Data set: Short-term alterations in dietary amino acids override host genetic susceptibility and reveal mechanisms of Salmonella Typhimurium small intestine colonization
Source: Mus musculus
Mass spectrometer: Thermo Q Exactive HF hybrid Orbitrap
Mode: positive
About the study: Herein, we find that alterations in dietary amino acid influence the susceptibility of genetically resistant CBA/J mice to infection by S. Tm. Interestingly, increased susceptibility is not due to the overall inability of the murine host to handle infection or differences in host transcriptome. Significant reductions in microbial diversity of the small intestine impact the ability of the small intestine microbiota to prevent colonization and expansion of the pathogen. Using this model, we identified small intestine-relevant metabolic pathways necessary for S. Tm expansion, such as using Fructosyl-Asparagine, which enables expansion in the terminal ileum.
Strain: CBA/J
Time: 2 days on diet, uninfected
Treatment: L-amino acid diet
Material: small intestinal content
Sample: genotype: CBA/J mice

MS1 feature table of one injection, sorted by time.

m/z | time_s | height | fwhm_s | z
139.0754 | 78 | 4.7e5 | 10 | -
381.2313 | 78 | 4.3e5 | 6 | -
430.3639 | 78 | 4.2e5 | 4 | -
424.3630 | 78 | 4.1e5 | 4 | -
109.0647 | 78 | 4.1e5 | 11 | -
482.4050 | 78 | 3.9e5 | 4 | -
408.2590 | 79 | 5.6e5 | 6 | -
141.0910 | 79 | 5.5e5 | 11 | -
211.1693 | 79 | 5.5e5 | 6 | -
332.2066 | 79 | 5.1e5 | 9 | -
634.4524 | 79 | 4.1e5 | 4 | -
181.1223 | 79 | 4.0e5 | 10 | -
211.1329 | 79 | 6.8e5 | 8 | -
437.3737 | 79 | 6.8e5 | 4 | -
101.0598 | 79 | 6.2e5 | 11 | -
279.0933 | 79 | 5.9e5 | 4 | -
193.1588 | 79 | 5.3e5 | 6 | -
394.2071 | 79 | 4.7e5 | 9 | -
290.1961 | 79 | 4.2e5 | 5 | -
213.1122 | 79 | 3.9e5 | 7 | -
274.1648 | 79 | 1.1e6 | 4 | 1
376.2328 | 79 | 1.0e6 | 6 | 1
320.2067 | 79 | 7.4e5 | 10 | -
524.3066 | 79 | 5.4e5 | 6 | -
293.1957 | 79 | 5.3e5 | 4 | -
246.1700 | 79 | 4.8e5 | 5 | -
167.1067 | 79 | 4.6e5 | 7 | -
310.2223 | 79 | 4.5e5 | 4 | -
512.3066 | 79 | 3.9e5 | 6 | -
438.2696 | 79 | 6.0e5 | 8 | -
273.2536 | 79 | 3.9e5 | 6 | -
262.1649 | 80 | 6.7e5 | 9 | -
272.2219 | 80 | 4.2e5 | 5 | -
320.1703 | 80 | 5.4e5 | 8 | -
272.1492 | 80 | 5.1e5 | 5 | -
214.1802 | 80 | 1.5e6 | 6 | 1
350.1808 | 80 | 4.7e5 | 8 | -
260.1493 | 81 | 8.7e5 | 5 | -
169.0860 | 82 | 1.6e6 | 7 | -
200.1646 | 82 | 7.7e5 | 6 | 1
563.2653 | 82 | 1.3e6 | 6 | 1
115.0753 | 82 | 9.0e5 | 12 | -
255.1227 | 82 | 6.5e5 | 4 | -
585.2707 | 82 | 4.4e5 | 6 | 1
352.1964 | 83 | 7.7e5 | 7 | -
278.1598 | 83 | 2.1e6 | 4 | -
245.1941 | 83 | 1.4e6 | 4 | -
227.1835 | 83 | 1.2e6 | 4 | -
326.3780 | 83 | 8.5e5 | 4 | 1
204.1231 | 83 | 4.5e5 | 4 | -
366.2121 | 83 | 4.4e5 | 7 | -
208.1625 | 83 | 2.7e6 | 4 | 1
266.1726 | 83 | 1.1e6 | 4 | 1
289.2484 | 83 | 7.5e5 | 5 | 1
89.0601 | 83 | 5.5e5 | 4 | -
288.2280 | 83 | 5.3e5 | 4 | -
593.3333 | 83 | 4.4e5 | 5 | 1
391.2840 | 83 | 4.1e5 | 6 | -
595.3489 | 83 | 1.9e6 | 4 | 1
151.0966 | 83 | 1.6e6 | 4 | 1
252.2169 | 83 | 1.1e6 | 4 | 1
332.3310 | 83 | 8.8e5 | 4 | 1
133.0859 | 83 | 6.9e5 | 4 | -
384.2953 | 83 | 5.8e5 | 4 | 1
145.1224 | 83 | 4.7e5 | 4 | -
171.1492 | 83 | 4.7e5 | 4 | -
340.3572 | 83 | 4.5e5 | 4 | -
324.2015 | 84 | 5.6e5 | 6 | -
290.1597 | 84 | 3.2e6 | 4 | 1
336.2015 | 84 | 2.0e6 | 6 | 1
227.1277 | 84 | 7.0e5 | 4 | 1
216.1959 | 84 | 6.8e5 | 4 | 1
292.1753 | 84 | 6.2e5 | 7 | -
352.2328 | 84 | 5.2e5 | 8 | -
249.1696 | 84 | 5.1e5 | 4 | -
362.1265 | 84 | 4.1e5 | 4 | -
304.2997 | 84 | 7.5e5 | 4 | 1
155.1067 | 84 | 4.1e5 | 14 | -
309.2270 | 85 | 2.6e6 | 4 | 1
230.1751 | 85 | 1.0e6 | 4 | -
183.1017 | 85 | 9.4e5 | 6 | 1
186.1489 | 85 | 4.0e5 | 5 | -
212.1645 | 85 | 1.3e6 | 4 | 1
172.1332 | 85 | 1.0e6 | 5 | 1
338.3415 | 85 | 8.0e5 | 7 | 1
326.2535 | 85 | 1.0e6 | 4 | 1
342.3729 | 86 | 5.6e5 | 3 | 1
235.1692 | 86 | 4.6e5 | 4 | 1
198.1489 | 87 | 1.4e6 | 4 | -
441.2019 | 87 | 1.2e6 | 4 | 1
273.1670 | 87 | 6.6e5 | 3 | -
656.2793 | 87 | 3.8e5 | 5 | -
361.3137 | 87 | 9.1e5 | 3 | 1
325.2484 | 87 | 4.6e5 | 3 | -
216.1595 | 87 | 7.7e5 | 4 | 1
354.3365 | 88 | 3.3e6 | 4 | 1
318.2790 | 88 | 7.7e5 | 4 | 1
273.1807 | 88 | 7.2e5 | 6 | -
300.1917 | 88 | 1.1e6 | 4 | -
655.2759 | 88 | 8.9e5 | 5 | -
278.1362 | 88 | 7.6e5 | 5 | 1
295.2114 | 88 | 6.6e5 | 4 | 1
695.3072 | 88 | 5.9e5 | 5 | 1
394.2256 | 89 | 6.5e5 | 5 | 1
184.1333 | 89 | 4.7e5 | 4 | 1
214.2529 | 89 | 1.1e6 | 3 | 1
466.3525 | 89 | 3.8e5 | 6 | -
230.2479 | 90 | 4.9e5 | 3 | 1
449.3022 | 90 | 3.8e5 | 3 | 1
181.0260 | 90 | 5.8e5 | 3 | -
237.1696 | 91 | 1.9e6 | 3 | 1
287.1964 | 91 | 1.1e6 | 4 | 1
320.2946 | 91 | 7.1e5 | 3 | -
264.0535 | 91 | 5.4e5 | 3 | -
532.3302 | 91 | 5.3e5 | 6 | 1
242.1386 | 91 | 9.8e5 | 6 | 1
193.1435 | 91 | 5.7e5 | 3 | -
281.1957 | 91 | 4.0e5 | 4 | -
373.2736 | 91 | 6.3e5 | 3 | 1
561.3784 | 91 | 4.3e5 | 4 | -
165.0910 | 92 | 8.5e5 | 4 | -
429.3725 | 92 | 7.1e5 | 4 | 1
555.3459 | 92 | 6.5e5 | 4 | -
151.0754 | 92 | 5.9e5 | 4 | -
656.4363 | 92 | 5.0e5 | 4 | -
518.3142 | 92 | 4.1e5 | 5 | -
622.4309 | 92 | 3.9e5 | 2 | -
498.3785 | 92 | 1.7e6 | 4 | 1
480.3084 | 92 | 1.2e6 | 4 | -
548.3709 | 92 | 1.1e6 | 4 | -
401.3412 | 92 | 9.5e5 | 4 | 1
628.4054 | 92 | 8.3e5 | 3 | -
614.3171 | 92 | 8.1e5 | 2 | -
468.3682 | 92 | 7.4e5 | 3 | 1
385.3461 | 92 | 7.2e5 | 4 | -
415.3569 | 92 | 7.1e5 | 4 | 1
613.4138 | 92 | 7.1e5 | 3 | -
570.3273 | 92 | 6.7e5 | 3 | 1
526.3770 | 92 | 6.3e5 | 3 | -
626.3890 | 92 | 6.0e5 | 4 | -
421.2710 | 92 | 5.6e5 | 3 | -
563.3443 | 92 | 5.4e5 | 2 | -
386.3260 | 92 | 5.2e5 | 3 | -
439.3181 | 92 | 5.1e5 | 4 | -
188.1281 | 92 | 5.0e5 | 4 | -
467.3131 | 92 | 4.6e5 | 3 | -
494.3240 | 92 | 3.3e6 | 4 | -
544.3397 | 92 | 2.3e6 | 4 | 1
348.2966 | 92 | 1.9e6 | 4 | -
626.4261 | 92 | 1.4e6 | 4 | 1
334.2739 | 92 | 1.2e6 | 5 | -
456.3317 | 92 | 4.5e5 | 4 | -
114.0912 | 92 | 4.5e5 | 2 | -
162.0761 | 92 | 4.1e5 | 12 | -
609.3995 | 92 | 4.0e5 | 3 | -
372.3471 | 93 | 3.1e6 | 3 | 1
534.3456 | 93 | 2.2e6 | 3 | 1
642.4212 | 93 | 2.0e6 | 3 | 1
510.3555 | 93 | 1.9e6 | 4 | 1
86.8240 | 93 | 1.6e6 | 4 | -
484.3633 | 93 | 1.4e6 | 4 | 1
564.3202 | 93 | 9.9e5 | 4 | 1
345.6647 | 93 | 9.8e5 | 3 | 2
436.3783 | 93 | 9.3e5 | 4 | 1
557.3616 | 93 | 9.2e5 | 4 | 1
171.1379 | 93 | 7.4e5 | 3 | -
383.3304 | 93 | 6.9e5 | 3 | -
355.2628 | 93 | 6.4e5 | 4 | -
272.2583 | 93 | 6.3e5 | 1 | -
439.2816 | 93 | 5.8e5 | 4 | -
470.3839 | 93 | 5.3e5 | 4 | -
345.6577 | 93 | 5.3e5 | 3 | -
318.3000 | 93 | 4.8e5 | 3 | -
532.2938 | 93 | 4.6e5 | 4 | -
834.6083 | 93 | 4.5e5 | 2 | 1
364.3206 | 93 | 4.0e5 | 4 | -
86.8232 | 93 | 3.2e6 | 4 | -
598.4324 | 93 | 2.3e6 | 4 | 1
568.3396 | 93 | 2.0e6 | 4 | -
640.4053 | 93 | 1.9e6 | 4 | 1
454.2925 | 93 | 1.8e6 | 3 | 1
517.3213 | 93 | 1.7e6 | 2 | -
546.3094 | 93 | 1.5e6 | 6 | 1
562.3406 | 93 | 1.4e6 | 3 | -
111.0916 | 93 | 1.2e6 | 3 | -
170.1175 | 93 | 1.1e6 | 4 | 1
485.2874 | 93 | 1.1e6 | 3 | 1
640.4414 | 93 | 1.0e6 | 3 | 1
346.2921 | 93 | 1.0e6 | 4 | -
546.3555 | 93 | 9.8e5 | 4 | 1
482.3474 | 93 | 9.7e5 | 4 | -
508.3397 | 93 | 9.5e5 | 3 | -
348.9432 | 93 | 9.4e5 | 3 | -
530.3143 | 93 | 8.3e5 | 4 | 1
438.2977 | 93 | 7.4e5 | 3 | -
571.3411 | 93 | 7.1e5 | 4 | 1
579.3783 | 93 | 6.9e5 | 4 | -
540.3354 | 93 | 6.4e5 | 4 | -
285.2059 | 93 | 6.4e5 | 3 | -
462.2670 | 93 | 6.2e5 | 5 | -
480.3319 | 93 | 6.1e5 | 4 | -
300.2897 | 93 | 5.9e5 | 3 | -
189.1485 | 93 | 5.8e5 | 3 | -
306.2426 | 93 | 5.5e5 | 3 | -
124.0828 | 93 | 5.4e5 | 4 | -
87.0740 | 93 | 5.4e5 | 3 | -
614.4263 | 93 | 5.4e5 | 2 | -
378.3001 | 93 | 5.2e5 | 3 | -
478.2925 | 93 | 5.1e5 | 3 | -
348.9504 | 93 | 4.9e5 | 4 | -
467.2767 | 93 | 4.7e5 | 3 | -
536.3045 | 93 | 4.5e5 | 4 | -
481.3119 | 93 | 4.5e5 | 2 | -
288.2897 | 93 | 4.3e5 | 3 | -
480.3444 | 93 | 3.9e5 | 4 | -
518.3240 | 93 | 1.6e6 | 3 | -
428.2101 | 93 | 1.1e6 | 3 | 1
362.3049 | 93 | 9.0e5 | 3 | -
591.3888 | 93 | 7.2e5 | 4 | -
375.3292 | 93 | 7.0e5 | 4 | -
223.1540 | 93 | 6.9e5 | 4 | -
85.0288 | 93 | 5.4e5 | 3 | -
404.2101 | 93 | 4.7e5 | 3 | -
270.1910 | 93 | 4.5e5 | 3 | -
578.3357 | 93 | 4.5e5 | 3 | -
228.0875 | 93 | 4.1e5 | 3 | -
612.4103 | 93 | 1.6e6 | 4 | -
468.3083 | 93 | 1.2e6 | 4 | 1
478.2621 | 93 | 8.5e5 | 6 | -
342.3001 | 93 | 5.9e5 | 4 | -
542.3242 | 93 | 5.2e5 | 4 | 1
534.3093 | 94 | 2.7e6 | 4 | 1
573.3568 | 94 | 1.3e6 | 6 | 1
495.3272 | 94 | 9.6e5 | 4 | -
569.3429 | 94 | 8.4e5 | 3 | -
579.3907 | 94 | 8.3e5 | 4 | -
209.1383 | 94 | 8.0e5 | 4 | -
88.0760 | 94 | 8.0e5 | 3 | -
131.1624 | 94 | 7.9e5 | 3 | -
350.3061 | 94 | 7.9e5 | 4 | -
114.0912 | 94 | 7.4e5 | 2 | -
430.3163 | 94 | 4.7e5 | 4 | -
536.3251 | 94 | 1.2e6 | 4 | 1
184.0734 | 94 | 7.8e5 | 4 | -
480.2777 | 94 | 2.1e6 | 6 | 1
529.2938 | 94 | 1.9e6 | 4 | 1
516.2997 | 94 | 1.7e6 | 4 | 1
593.3334 | 94 | 6.6e5 | 5 | -
494.2568 | 94 | 6.5e5 | 4 | 1
418.3315 | 94 | 5.7e5 | 3 | 1
116.0705 | 94 | 5.4e5 | 17 | -
526.2927 | 94 | 4.9e5 | 4 | -
246.1524 | 94 | 4.4e5 | 4 | -
997.5850 | 94 | 1.5e6 | 4 | 1
347.3152 | 94 | 9.6e5 | 3 | -
444.2227 | 94 | 7.8e5 | 4 | -
454.3526 | 94 | 6.0e5 | 4 | -
499.3480 | 94 | 4.9e5 | 4 | -
91.0545 | 94 | 4.6e5 | 6 | -
503.3030 | 95 | 5.1e5 | 6 | -
520.3096 | 95 | 4.0e5 | 6 | -
519.3263 | 95 | 3.4e6 | 5 | -
484.2892 | 95 | 6.8e5 | 6 | -
556.3301 | 96 | 1.2e6 | 6 | -
466.2893 | 96 | 7.9e5 | 6 | -
484.2996 | 96 | 6.9e5 | 6 | -
129.3305 | 96 | 5.0e5 | 5 | -
126.0219 | 96 | 4.4e5 | 5 | -
575.3725 | 96 | 5.1e5 | 5 | 1
497.2761 | 96 | 2.3e6 | 6 | -
580.3513 | 96 | 1.9e6 | 5 | 1
502.2996 | 96 | 1.4e6 | 5 | -
557.3337 | 96 | 3.9e5 | 6 | -
515.2869 | 97 | 1.5e6 | 6 | -
995.5688 | 97 | 1.1e6 | 5 | -
499.3198 | 97 | 6.6e5 | 7 | 1
1016.6264 | 97 | 5.1e5 | 4 | 1
247.1079 | 97 | 2.7e6 | 2 | -
533.3054 | 97 | 1.0e6 | 6 | -
126.1277 | 98 | 9.6e5 | 2 | -
1013.5794 | 98 | 6.5e5 | 6 | 1
545.3616 | 98 | 4.1e5 | 9 | -
556.2574 | 98 | 7.0e5 | 6 | 1
1030.6062 | 98 | 3.8e5 | 5 | 1
996.5723 | 98 | 5.3e5 | 6 | -
182.1177 | 98 | 4.1e5 | 4 | -
522.2860 | 99 | 8.8e5 | 11 | -
498.2789 | 99 | 3.8e5 | 6 | -
245.1496 | 99 | 2.9e6 | 6 | -
74.0964 | 99 | 2.5e6 | 4 | -
272.1604 | 99 | 2.2e6 | 6 | -
126.1277 | 99 | 1.0e6 | 2 | 1
472.2654 | 100 | 5.1e5 | 4 | 1
503.3147 | 100 | 9.9e5 | 9 | 1
250.1049 | 100 | 7.5e5 | 5 | 1
100.0758 | 101 | 3.5e6 | 3 | -
273.1808 | 101 | 3.3e6 | 5 | 1
474.2237 | 101 | 6.0e5 | 4 | 1
102.1278 | 101 | 5.2e5 | 1 | -
536.2651 | 102 | 4.5e5 | 8 | 1
229.0975 | 103 | 7.5e5 | 8 | -
74.0964 | 103 | 3.4e6 | 6 | -
363.2164 | 105 | 4.4e5 | 6 | -
97.0398 | 106 | 1.6e6 | 4 | -
130.1591 | 106 | 1.3e6 | 3 | -
621.4106 | 106 | 4.3e5 | 5 | -
599.3551 | 106 | 6.4e5 | 4 | 1
622.4309 | 107 | 6.1e5 | 5 | 1
74.0964 | 108 | 3.4e6 | 8 | -
116.0705 | 108 | 5.4e5 | 6 | -
626.4258 | 108 | 1.5e6 | 4 | 1
86.8232 | 108 | 1.5e6 | 4 | -
640.4050 | 108 | 1.3e6 | 4 | 1
92.0372 | 108 | 8.0e5 | 6 | -
415.3567 | 108 | 7.7e5 | 3 | 1
86.8240 | 108 | 7.3e5 | 4 | -
591.3889 | 108 | 7.0e5 | 4 | 1
484.3631 | 108 | 5.9e5 | 7 | -
346.2920 | 108 | 5.3e5 | 4 | -
151.0753 | 108 | 4.1e5 | 6 | 1
348.9429 | 108 | 4.5e5 | 4 | -
345.6646 | 108 | 4.5e5 | 4 | -
97.0398 | 109 | 3.6e6 | 3 | 1
100.0758 | 109 | 1.7e6 | 3 | -
259.1651 | 109 | 6.7e5 | 4 | 1
534.3456 | 109 | 6.9e5 | 4 | 1
626.3890 | 109 | 5.2e5 | 3 | 1
595.3837 | 109 | 4.6e5 | 4 | 1
401.3412 | 110 | 9.4e5 | 4 | 1
612.4102 | 110 | 2.6e6 | 4 | 1
656.4364 | 110 | 5.3e5 | 4 | -
100.0758 | 110 | 2.7e6 | 3 | -
248.1142 | 110 | 2.3e6 | 5 | -
123.0552 | 111 | 8.7e5 | 1 | -
430.3162 | 111 | 6.1e5 | 4 | 1
711.4213 | 111 | 1.4e6 | 4 | -
564.3562 | 111 | 3.6e6 | 5 | 1
246.1017 | 111 | 3.5e6 | 4 | -
269.0897 | 111 | 2.0e6 | 6 | 1
228.0910 | 111 | 5.5e5 | 4 | -
492.2023 | 111 | 2.6e6 | 4 | -
483.3509 | 111 | 1.2e6 | 5 | 1
230.1008 | 111 | 8.9e5 | 4 | -
155.1543 | 111 | 7.1e5 | 4 | 1
642.4208 | 112 | 1.7e6 | 7 | 1
514.1844 | 112 | 5.4e5 | 4 | -
291.1452 | 112 | 2.0e6 | 5 | 1
746.4043 | 112 | 7.1e5 | 5 | 1
712.4250 | 112 | 6.1e5 | 4 | 1
496.2083 | 112 | 5.7e5 | 4 | 1
292.1656 | 112 | 1.6e6 | 6 | -
548.3250 | 113 | 8.8e5 | 8 | 1
92.0372 | 113 | 7.3e5 | 3 | -
744.3886 | 113 | 4.5e5 | 3 | 1
444.2226 | 113 | 1.1e6 | 5 | -
570.3270 | 113 | 6.0e5 | 6 | 1
641.3865 | 113 | 4.9e5 | 6 | 1
369.1558 | 114 | 4.3e5 | 4 | 1
239.1488 | 115 | 3.5e6 | 8 | 1
212.1492 | 115 | 9.4e5 | 7 | 1
300.2015 | 115 | 1.7e6 | 8 | -
256.1753 | 115 | 1.3e6 | 8 | -
196.1261 | 115 | 1.0e6 | 7 | -
344.2277 | 115 | 8.1e5 | 8 | 1
283.1750 | 115 | 6.2e5 | 8 | -
74.0964 | 116 | 3.6e6 | 5 | -
388.2538 | 116 | 6.7e5 | 7 | -
573.3567 | 116 | 4.4e5 | 11 | 1
245.1496 | 116 | 4.9e5 | 8 | 1
432.2801 | 116 | 5.3e5 | 8 | -
318.3001 | 117 | 4.2e5 | 6 | -
329.1705 | 118 | 3.3e6 | 4 | 1
614.4260 | 118 | 1.8e6 | 7 | 1
351.1524 | 118 | 4.7e5 | 4 | -
373.2079 | 118 | 4.4e5 | 4 | 1
79.0215 | 118 | 4.8e5 | 1 | -
520.2702 | 118 | 5.0e5 | 17 | -
257.1494 | 118 | 4.2e5 | 6 | 1
92.0372 | 119 | 8.1e5 | 9 | 1
656.2745 | 119 | 3.9e5 | 7 | -
400.2804 | 119 | 3.8e5 | 7 | -
551.3442 | 119 | 1.3e6 | 14 | -
116.0705 | 119 | 5.0e5 | 23 | -
168.1231 | 120 | 5.3e5 | 7 | -
628.4053 | 120 | 8.4e5 | 10 | 1
480.3447 | 120 | 6.0e5 | 8 | -
298.0967 | 120 | 8.0e5 | 9 | 1
151.0965 | 121 | 1.6e6 | 7 | -
200.0918 | 121 | 7.1e5 | 5 | 1
79.0215 | 122 | 2.6e6 | 4 | 1
548.3709 | 122 | 1.5e6 | 13 | 1
550.3866 | 123 | 2.7e6 | 13 | -
568.3396 | 123 | 1.3e6 | 9 | 1
529.2940 | 124 | 8.8e5 | 14 | -
121.0396 | 124 | 1.1e6 | 2 | -
74.0964 | 125 | 3.6e6 | 8 | -
121.0396 | 125 | 1.3e6 | 1 | -
139.0502 | 125 | 1.2e6 | 5 | -
578.4179 | 125 | 4.3e5 | 7 | 1
544.3395 | 125 | 1.5e6 | 14 | -
